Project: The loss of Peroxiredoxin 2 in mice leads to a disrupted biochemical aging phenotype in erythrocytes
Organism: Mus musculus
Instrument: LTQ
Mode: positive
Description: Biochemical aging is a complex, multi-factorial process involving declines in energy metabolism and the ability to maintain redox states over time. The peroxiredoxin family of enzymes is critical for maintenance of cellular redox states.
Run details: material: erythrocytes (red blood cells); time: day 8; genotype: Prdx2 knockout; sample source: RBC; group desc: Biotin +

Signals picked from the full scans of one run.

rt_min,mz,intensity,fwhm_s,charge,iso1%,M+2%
4.96,635.5,1.8e4,3,-,-,-
4.96,480.4,1.5e4,3,-,-,-
4.96,522.5,7.5e3,4,-,-,-
4.96,566.4,7.3e3,7,-,-,-
4.96,695.4,7.2e3,3,-,-,-
4.97,387.3,3.2e4,3,-,-,-
4.97,452.3,2.2e4,3,-,-,-
4.97,723.6,8.7e3,4,-,-,-
4.97,486.2,7.9e3,3,-,-,-
4.97,556.6,7.0e3,2,-,-,-
4.98,362.2,2.6e4,3,-,-,-
4.99,999.7,1.4e4,3,-,-,-
4.99,617.4,1.2e4,3,-,-,-
4.99,363.1,1.2e4,8,-,-,-
4.99,706.4,1.0e4,5,-,-,-
4.99,505.4,3.9e4,2,1,47,-
4.99,576.2,3.5e4,2,-,-,-
4.99,612.3,1.1e4,5,-,-,-
5.00,522.9,1.8e4,2,1,45,-
5.00,113.2,1.4e4,16,-,-,-
5.00,522.1,1.3e4,3,-,-,-
5.00,609.4,1.0e4,3,-,-,-
5.00,602.4,8.3e3,3,-,-,-
5.00,638.5,7.9e3,4,-,-,-
5.01,242.2,2.3e4,6,-,-,-
5.01,469.3,1.9e4,2,-,-,-
5.01,500.3,1.8e4,4,-,-,-
5.01,462.4,1.8e4,4,-,-,-
5.01,856.4,1.0e4,2,-,-,-
5.01,632.3,1.0e4,4,-,-,-
5.01,511.8,8.0e3,2,-,-,-
5.01,514.1,7.1e3,2,-,-,-
5.01,744.2,7.1e3,2,-,-,-
5.02,463.1,3.5e4,4,-,-,-
5.02,447.2,3.4e4,2,-,-,-
5.02,470.2,2.3e4,5,1,46,-
5.02,321.2,1.7e4,12,-,-,-
5.02,605.4,1.7e4,3,-,-,-
5.02,551.3,1.4e4,3,-,-,-
5.02,449.2,1.3e4,6,-,-,-
